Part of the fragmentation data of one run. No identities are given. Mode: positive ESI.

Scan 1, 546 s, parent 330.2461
strong (>30%): 330.2433
medium (5-30%): 95.0841 177.0054 226.2524 240.0970 267.2729 282.1621 284.2416 285.2510 308.6625

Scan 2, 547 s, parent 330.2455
strong (>30%): 330.2451
medium (5-30%): 173.0130 226.2514 227.0777 240.0941 240.2642 284.2366 287.9203 307.6665 310.6623

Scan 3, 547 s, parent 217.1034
strong (>30%): 217.1026
medium (5-30%): 98.9842 134.8858 146.9872 153.9583 166.9470 174.9538 177.0015 182.1043 194.9344

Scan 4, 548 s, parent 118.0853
strong (>30%): 118.0847
medium (5-30%): 117.0652 117.9577 118.1200
weak (<5%): 116.9627

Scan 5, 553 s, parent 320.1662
strong (>30%): 151.1132 162.9446 180.9539 184.0726 240.0285 240.1001 256.8323 281.7828 291.1656 305.1235

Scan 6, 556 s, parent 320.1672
strong (>30%): 104.1075 291.1677
medium (5-30%): 184.0726 240.0967 256.0055 259.0316 274.1730 277.0191 299.6710 312.0149

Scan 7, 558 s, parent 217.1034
strong (>30%): 217.1038
medium (5-30%): 118.0347 133.9302 156.8946 163.9521 174.9538 193.0365 204.0523
weak (<5%): 159.0037 215.1255

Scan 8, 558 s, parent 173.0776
strong (>30%): 173.0775
medium (5-30%): 98.0586 125.9608 132.1006 133.9291 149.9388 152.0282 163.9752 166.9490 167.0047

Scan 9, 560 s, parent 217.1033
strong (>30%): 217.1006
medium (5-30%): 98.9787 135.9250 141.0902 151.9407 158.0128 174.8617 175.1016 186.0886 215.0898

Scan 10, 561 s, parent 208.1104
strong (>30%): 208.1111
medium (5-30%): 114.9684 119.0180 131.0010 149.0079 162.0051 167.0209 171.0363 171.0921 175.1117

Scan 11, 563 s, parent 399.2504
strong (>30%): 399.2505
medium (5-30%): 161.1297 175.1487 202.9597 320.2127 331.1581 341.2688 372.7944 389.7594 397.2837

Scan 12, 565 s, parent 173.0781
strong (>30%): 173.0782
medium (5-30%): 87.0431 90.9491 109.1012 121.9463 131.9505 133.9268 149.9380 152.9670 155.9723

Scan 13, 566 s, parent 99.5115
strong (>30%): 78.9998 87.0031 87.9995 97.0082
medium (5-30%): 76.9982 86.8711 87.0600 87.0793

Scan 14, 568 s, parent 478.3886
strong (>30%): 478.3905
medium (5-30%): 85.0271 124.9975 144.1024 184.0693 209.1595 337.2746 358.9086 446.2719 476.2414

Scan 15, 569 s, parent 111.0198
strong (>30%): 78.9988 88.0024 89.0009 97.0088 100.0093 109.0165
medium (5-30%): 77.9988 87.0020 98.0070 106.0145

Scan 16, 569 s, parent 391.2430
strong (>30%): 184.0739 391.2439
medium (5-30%): 119.0874 125.0001 239.1511 254.1709 362.2572 371.2603 371.7595 373.7662

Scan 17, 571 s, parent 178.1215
strong (>30%): 119.0462 178.1184
medium (5-30%): 91.0526 104.0537 135.8330 149.0186 149.0828 160.0414 169.9492 171.9505

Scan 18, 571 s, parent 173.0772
strong (>30%): 173.0791
medium (5-30%): 126.9705 149.9380
weak (<5%): 131.9527 131.9956 132.9553 155.9833

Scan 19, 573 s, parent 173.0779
strong (>30%): 131.9273 173.0771
medium (5-30%): 130.0583 133.0655 133.9316 142.9525 156.9759

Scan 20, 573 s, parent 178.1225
strong (>30%): 119.0464 178.1241
medium (5-30%): 84.9567 97.9897 115.0503 135.9289 136.0968
weak (<5%): 91.0487

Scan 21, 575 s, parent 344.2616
strong (>30%): 344.2633
medium (5-30%): 84.0853 86.0953 97.1019 145.0284 298.2515 313.3898 342.2463 342.2705
weak (<5%): 253.0777

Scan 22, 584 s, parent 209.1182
strong (>30%): 130.9994 149.0132 209.1182
medium (5-30%): 98.9952 112.9890 119.0898 125.9826 149.0598 181.1086 203.1785

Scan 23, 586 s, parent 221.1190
strong (>30%): 130.9999 221.1199
medium (5-30%): 112.9899 149.0145
weak (<5%): 79.0599 144.0920 167.0195 178.1194 198.9849 215.1428

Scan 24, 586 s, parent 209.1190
strong (>30%): 209.1177
medium (5-30%): 84.9584 95.0840 125.9860 131.0013 149.0095 149.0565 150.0660 162.0058 172.1011

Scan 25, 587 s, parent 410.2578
strong (>30%): 410.2608
medium (5-30%): 153.0250 184.0748 221.1140 251.1221 264.2698 337.2083 380.2608 389.2607 408.3616

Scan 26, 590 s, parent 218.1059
strong (>30%): 81.0697 123.1147 143.0014 148.0455 159.1169 164.9789 169.0149 176.9510 210.0548 218.1064

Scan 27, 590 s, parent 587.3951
strong (>30%): 398.2591 398.7600
medium (5-30%): 131.0003 209.1193 343.1939 399.2633 587.3955
weak (<5%): 149.0122 344.1997 400.2634

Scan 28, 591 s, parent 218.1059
strong (>30%): 91.0525 93.0736 115.9653 123.1243 131.0029 142.9995 149.0113 164.9922 166.9808 179.0115

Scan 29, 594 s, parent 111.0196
strong (>30%): 78.9973 83.9970 87.0024 88.0034 97.0088 100.0129
medium (5-30%): 93.0031 93.9928 98.0023

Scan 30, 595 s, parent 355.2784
strong (>30%): 355.2818
medium (5-30%): 152.0637 171.0648 197.1345 263.2052 263.2376 309.2318 331.3068
weak (<5%): 185.1272 353.2350

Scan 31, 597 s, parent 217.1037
strong (>30%): 217.1021
medium (5-30%): 80.9480 105.0674 134.9576 153.9346 157.0536 176.9981 183.1297 195.0034 203.1761

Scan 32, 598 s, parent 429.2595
strong (>30%): 429.2627
medium (5-30%): 85.0284 86.0313 121.0991 147.9601 221.0290 369.2959 392.7183 395.2223 411.8119

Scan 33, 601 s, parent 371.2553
strong (>30%): 184.8925 237.0653 315.2178 330.6779 332.1755 348.0057 355.1788 363.2491 369.1801 369.3953

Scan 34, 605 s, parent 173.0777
strong (>30%): 173.0778
medium (5-30%): 112.9321 121.0066 132.9584 133.9305 136.0232 144.9768 151.0733 153.9447 154.9684

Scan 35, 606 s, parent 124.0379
strong (>30%): 124.0391
weak (<5%): 80.0475 81.0490 83.0606 84.0628 92.9473 97.0422 110.9739 113.0380 115.9617

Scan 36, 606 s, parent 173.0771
strong (>30%): 173.0785
medium (5-30%): 107.9163 132.9583 134.9570 146.0682 149.9590 151.9554 154.0930 155.9781 162.9710

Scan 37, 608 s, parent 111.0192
strong (>30%): 77.9978 78.9981 88.0029 97.0087 97.9983 100.0107 111.0217
medium (5-30%): 87.0042 89.0019 97.0289

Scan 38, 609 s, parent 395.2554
strong (>30%): 395.2565
medium (5-30%): 135.0458 136.1045 216.1477 258.0112 268.1417 280.2066 354.2934 372.2453 372.2736

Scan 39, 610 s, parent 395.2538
strong (>30%): 395.2554
medium (5-30%): 89.0545 104.9980 181.9687 210.1245 300.9634 326.8596 392.8007 393.2117 393.2548

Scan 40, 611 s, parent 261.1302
strong (>30%): 219.1138 261.1330
medium (5-30%): 126.0324 148.9778 188.0824 189.0062 200.0015 211.1023 253.0726 258.1293

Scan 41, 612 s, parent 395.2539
strong (>30%): 395.2558
medium (5-30%): 131.0011 210.1302 267.2682 350.7761 361.1962 393.2272
weak (<5%): 193.0491 311.1842 367.7053

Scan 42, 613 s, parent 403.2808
strong (>30%): 390.2531 403.2780
medium (5-30%): 184.0715 201.9632 215.1020 302.2501 362.2556 372.2493 372.7557 392.2432

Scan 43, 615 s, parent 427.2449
strong (>30%): 427.2427
medium (5-30%): 167.1066 315.1209 345.2067 367.1955 424.7720 425.3401
weak (<5%): 324.3224 329.6995 385.1613

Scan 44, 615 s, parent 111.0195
strong (>30%): 77.9984 78.9978 88.0041 97.0092 100.0112 106.0147 109.0175
medium (5-30%): 79.9951 89.0003 96.0487

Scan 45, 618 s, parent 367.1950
strong (>30%): 367.1925
medium (5-30%): 162.0484 163.9657 191.0404 250.9095 259.0638 311.2918 351.2899 365.1298 365.1993

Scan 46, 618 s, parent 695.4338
strong (>30%): 367.1927
medium (5-30%): 184.0725 368.2015 371.7697 373.2028 535.3943
weak (<5%): 115.9643 313.2766 315.8262 492.7415

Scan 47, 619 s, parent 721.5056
strong (>30%): 721.5077
medium (5-30%): 184.0732 666.4865 718.5558
weak (<5%): 106.8890 542.4855 717.5415 718.4628 718.6140 719.5616

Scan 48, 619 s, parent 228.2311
strong (>30%): 228.2330
medium (5-30%): 81.0687 125.9913 146.9936 176.0181 186.9830 203.9394
weak (<5%): 138.9976 140.0020 207.1464

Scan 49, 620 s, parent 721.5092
strong (>30%): 721.5074
medium (5-30%): 184.0695 718.5577
weak (<5%): 542.4865 577.5281 666.4843 667.4876 717.5607 718.4838 719.5681

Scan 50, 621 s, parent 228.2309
strong (>30%): 228.2319
medium (5-30%): 107.0858 112.1192 145.9537 186.9785 203.9877 210.2172 213.0105
weak (<5%): 216.1140

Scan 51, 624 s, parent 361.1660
strong (>30%): 361.1685
medium (5-30%): 154.9992 174.9852 185.0089 190.9943 197.0054 241.0355 249.0442 264.0569 359.1627

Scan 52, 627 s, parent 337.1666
strong (>30%): 199.0050 337.1631
medium (5-30%): 127.8676 174.9884 179.0375 183.0329 185.0116 189.0074 229.0353 267.0904

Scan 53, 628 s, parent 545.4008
strong (>30%): 545.4017
medium (5-30%): 86.0945 106.0492 109.1000 177.1220 184.0720 376.2788 467.3140 526.3765 543.3649

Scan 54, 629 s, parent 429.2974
strong (>30%): 427.2414 429.2977
medium (5-30%): 79.0513 320.9824 396.2623 409.8008 427.3161
weak (<5%): 81.0658 398.2588 399.3148

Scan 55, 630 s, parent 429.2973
strong (>30%): 427.2415 427.3045 429.2954
medium (5-30%): 137.1328 189.0183 301.1378 401.7831 426.7897 427.1921 427.3558

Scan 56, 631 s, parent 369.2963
strong (>30%): 369.2982
weak (<5%): 123.0405 159.9073 188.0393 195.0094 199.9360 227.0038 227.0337 238.1233 326.1482

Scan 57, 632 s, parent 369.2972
strong (>30%): 369.2967
weak (<5%): 120.9648 170.0843 173.0056 249.1595 321.0950 327.9102 350.2514 367.2658 367.2961

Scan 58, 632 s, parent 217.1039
strong (>30%): 217.1039
medium (5-30%): 133.9287 135.9256 135.9663 136.1136 140.9887 153.9432 161.1384 205.0484 210.9802

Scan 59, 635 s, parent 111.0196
strong (>30%): 88.0040 93.0011 97.0073 97.9978 109.0164
medium (5-30%): 82.9974 100.0104 100.1335

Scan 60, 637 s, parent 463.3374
strong (>30%): 171.1381
medium (5-30%): 99.1147 101.0725 237.1285 242.8654 303.9439 327.2030 403.3016 403.6943 460.7927

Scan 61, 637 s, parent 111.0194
strong (>30%): 78.9996 88.0030 97.0073 97.9984 100.0116 109.0163
medium (5-30%): 83.9944 101.0108 107.0164 111.0195

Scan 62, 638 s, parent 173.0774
strong (>30%): 173.0777
medium (5-30%): 101.1093 148.9784 149.9359 155.0525
weak (<5%): 116.9680

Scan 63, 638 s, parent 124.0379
strong (>30%): 124.0372
weak (<5%): 97.0415 98.9626 110.0323 115.9605

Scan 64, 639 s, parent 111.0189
strong (>30%): 88.0044 100.0140
medium (5-30%): 78.9983 79.9959 89.0031 97.0088 98.0020 98.9971 106.0146 109.0156

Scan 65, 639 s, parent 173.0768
strong (>30%): 173.0787
medium (5-30%): 95.0853 106.0101 124.9562 133.9308 149.9572

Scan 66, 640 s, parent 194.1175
strong (>30%): 194.1142
medium (5-30%): 113.0272 125.0951 126.9676 128.9855 133.0796 135.0424 153.1180 178.9912

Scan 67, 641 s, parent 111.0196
strong (>30%): 78.9978 88.0028 97.0082 100.0122
medium (5-30%): 79.9963 83.9982 97.0283 97.9991 99.8955 101.0113

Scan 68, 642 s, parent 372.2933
strong (>30%): 268.2996 372.2904
medium (5-30%): 243.0658 259.8949 303.7644 305.9127 326.2815 335.2385 339.1854 339.2601

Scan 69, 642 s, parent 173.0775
strong (>30%): 173.0768
medium (5-30%): 87.0444 114.9404 123.1204 130.0611 132.9290 155.9571

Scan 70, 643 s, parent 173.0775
strong (>30%): 173.0785
medium (5-30%): 113.0811 131.9735 133.9283 147.0883 149.9674 153.9553 158.9370

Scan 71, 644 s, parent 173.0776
strong (>30%): 173.0757
medium (5-30%): 93.0691 125.9594 127.9324 131.9266 131.9683 154.9529 165.9760

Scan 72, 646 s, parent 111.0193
strong (>30%): 88.0045 97.0101 100.0120
medium (5-30%): 78.9993 96.9688 97.1103 98.0092 99.0015 101.9530 109.0191

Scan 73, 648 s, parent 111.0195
strong (>30%): 88.0039 89.0027 97.0096 100.0130
medium (5-30%): 78.9970 93.0002 98.0012 99.9812 101.0107 109.0104

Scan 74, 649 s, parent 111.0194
strong (>30%): 78.9973 88.0044 97.0099 98.0036 100.0137
medium (5-30%): 84.9967 93.0025 101.0085 106.0164 109.0078

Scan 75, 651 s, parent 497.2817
strong (>30%): 497.2791
medium (5-30%): 263.1330 441.2132 494.2787 494.5681 495.5678
weak (<5%): 315.1233 371.7809 442.2289 495.2668

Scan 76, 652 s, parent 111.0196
strong (>30%): 79.0003 88.0035
medium (5-30%): 78.0000 83.9958 89.0024 97.0059 98.0105 100.0120 109.0180 111.0189

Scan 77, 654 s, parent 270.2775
strong (>30%): 270.2801
medium (5-30%): 88.0747 115.9624 117.9590 143.0107 178.0323 186.9512 205.9947 227.1085 233.0946

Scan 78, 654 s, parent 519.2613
strong (>30%): 519.2605
medium (5-30%): 119.0179 133.0646 184.0742 251.1359 312.0766 371.7650 459.1394 516.3865 517.4132

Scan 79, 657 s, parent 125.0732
strong (>30%): 125.0772
medium (5-30%): 80.0537 84.0443 98.9588 107.0499 115.9666

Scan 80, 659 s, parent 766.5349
strong (>30%): 184.0731 625.5190 626.5234 766.5394
medium (5-30%): 577.5077 578.5292 623.4994 629.4934 727.4634 728.4713

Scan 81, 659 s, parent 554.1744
strong (>30%): 223.0621 299.0602 355.0677 371.1008
medium (5-30%): 207.0332 225.0409 266.9972 281.0490 297.0827 372.0994

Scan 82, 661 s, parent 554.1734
strong (>30%): 223.0612 355.0663 371.0985 372.0967
medium (5-30%): 207.0287 225.0456 281.0512 297.0793 299.0583 373.1006

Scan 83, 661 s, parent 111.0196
strong (>30%): 78.9993 83.9975 88.0046 97.0065 100.0119
medium (5-30%): 78.8924 98.0052 106.0178 109.0183 111.0210

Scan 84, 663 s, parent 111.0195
strong (>30%): 78.9988 88.0023 97.0123 100.0123 109.0167
medium (5-30%): 83.9967 92.0036 100.0706 100.1082 106.0088

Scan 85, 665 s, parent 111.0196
strong (>30%): 78.9999 88.0039 89.0006 97.0091 97.9979 100.0131 101.0143
medium (5-30%): 79.9968 87.0034 93.0012

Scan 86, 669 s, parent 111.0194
strong (>30%): 88.0027 97.0098 100.0118 106.0148
medium (5-30%): 79.0012 83.9947 88.9967 93.0001 101.0124 109.0177

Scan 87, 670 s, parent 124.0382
strong (>30%): 124.0374
weak (<5%): 115.9644

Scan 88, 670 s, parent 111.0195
strong (>30%): 78.9976 88.0031 97.0073 100.0115
medium (5-30%): 83.9912 97.9977 100.8998 100.9459 106.0136
weak (<5%): 109.0141

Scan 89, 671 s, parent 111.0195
strong (>30%): 78.9982 88.0052 97.0091 97.9946 109.0184
medium (5-30%): 83.9933 88.9996 102.0916

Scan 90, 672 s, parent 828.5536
strong (>30%): 184.0721 828.5531
medium (5-30%): 86.0957 125.0017 146.9800 623.5108 645.4858 646.4842 769.4839 770.4812

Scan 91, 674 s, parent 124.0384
strong (>30%): 124.0387
weak (<5%): 116.9706

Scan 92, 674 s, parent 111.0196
strong (>30%): 88.0043 97.0090 98.0044 100.0132
medium (5-30%): 78.9945 79.9967 88.9997 92.9914 106.0148 111.0179

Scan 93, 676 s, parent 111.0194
strong (>30%): 88.0050 97.0082
medium (5-30%): 78.9976 83.9962 88.0694 98.0036 98.9969 100.0112 100.9887 106.0139

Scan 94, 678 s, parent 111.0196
strong (>30%): 88.0047 97.0098
medium (5-30%): 78.9982 80.9031 98.0013 100.0111 105.9903 106.0146 109.0138 111.0184

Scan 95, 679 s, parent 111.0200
strong (>30%): 78.9976 79.9953 88.0038 89.0007 97.0081 98.0058 100.0101 106.0138
medium (5-30%): 84.9438

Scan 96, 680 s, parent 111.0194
strong (>30%): 78.9988 88.0034 97.0100 100.0131 109.0177
medium (5-30%): 84.0006 88.9985 90.0018 93.0714 108.9806

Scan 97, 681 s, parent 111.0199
strong (>30%): 78.9968 88.0028
medium (5-30%): 87.9830 88.9833 89.0029 97.0086 98.0022 100.0114 107.0126 109.0190

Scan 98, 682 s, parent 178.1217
strong (>30%): 178.1229
medium (5-30%): 100.9909 119.0494 135.0970 137.9232 153.9438 159.9645
weak (<5%): 94.9013 135.9260

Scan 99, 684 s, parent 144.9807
strong (>30%): 121.9654 131.9603 144.9833
medium (5-30%): 85.0402 104.0456 117.9557 119.9755 122.9637 123.9626 129.9704

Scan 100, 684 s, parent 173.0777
strong (>30%): 173.0758
medium (5-30%): 85.0375 130.0710 130.9245 131.0617 150.8984 155.9681
weak (<5%): 133.9323

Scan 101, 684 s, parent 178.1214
strong (>30%): 178.1234
medium (5-30%): 119.0478 135.9292 136.0936 137.9184 139.9886 153.9307 160.9636

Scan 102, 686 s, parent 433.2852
strong (>30%): 188.1037 216.1402 433.2817
medium (5-30%): 124.9982 184.0728 201.0003 211.0332 377.2248 431.2713 431.3418

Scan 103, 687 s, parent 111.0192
strong (>30%): 78.9983 88.0032 97.0095 100.0096 111.0182
medium (5-30%): 91.0049 93.0014 98.0047 106.0152 109.0122

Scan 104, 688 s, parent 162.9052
strong (>30%): 116.9682 117.9783 139.0222 140.9743 162.9070
medium (5-30%): 120.9688

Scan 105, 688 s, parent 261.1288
strong (>30%): 261.1277
medium (5-30%): 123.0370 168.9900 178.1264 197.1473 206.1193 217.8988 220.1621 238.0265 254.8889

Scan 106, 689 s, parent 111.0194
strong (>30%): 78.9996 88.0041 97.0101 100.0137
medium (5-30%): 89.0018 91.0081 93.0018 98.0002 101.0096 106.0134

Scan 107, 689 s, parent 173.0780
strong (>30%): 173.0769
medium (5-30%): 111.0557

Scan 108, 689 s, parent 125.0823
strong (>30%): 116.9715 125.0848
medium (5-30%): 80.0500 102.9576 115.9619

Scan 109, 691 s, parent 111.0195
strong (>30%): 88.0044 88.9996 97.0085 100.0088
medium (5-30%): 83.9941 98.0039 99.0093 106.0131 107.0118 109.0171

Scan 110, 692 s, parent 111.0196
strong (>30%): 88.0021 91.0081 97.0100 100.0130 106.0134 109.0174
medium (5-30%): 78.9985 98.0100 101.0111 111.0167

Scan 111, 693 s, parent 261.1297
strong (>30%): 261.1320
medium (5-30%): 173.9239 182.9922 203.1532 205.8768
weak (<5%): 117.9588

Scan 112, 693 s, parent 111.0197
strong (>30%): 78.9985 88.0040 97.0099 98.0018 100.0113 109.0205
medium (5-30%): 79.0179 80.9948 99.8931 106.0140

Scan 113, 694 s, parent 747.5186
strong (>30%): 184.0717
medium (5-30%): 125.0018 185.0714 311.2980 364.2604 385.2751 603.5301 603.5502 744.5545 745.5518

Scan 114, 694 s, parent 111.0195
strong (>30%): 88.0039 89.0016 97.0100 100.0100
medium (5-30%): 78.9991 90.9986 98.0065 106.0149

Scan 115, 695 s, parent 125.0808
strong (>30%): 125.0774
medium (5-30%): 81.0553 84.0644 85.0358 98.0583 106.8974 115.9615 116.9669

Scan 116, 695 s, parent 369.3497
strong (>30%): 369.3528
medium (5-30%): 91.0512 107.0853 109.1049 123.1144 135.0983 165.1561 200.1106 243.2058 367.2057

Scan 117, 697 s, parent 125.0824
strong (>30%): 83.0575 107.0541 115.9629 116.9733
medium (5-30%): 123.0738

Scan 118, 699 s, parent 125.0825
strong (>30%): 78.0328 80.0366 115.9640 116.9702
medium (5-30%): 112.9467

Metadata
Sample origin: Mus musculus
MS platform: maXis
Health: autism spectrum disorder model
Project: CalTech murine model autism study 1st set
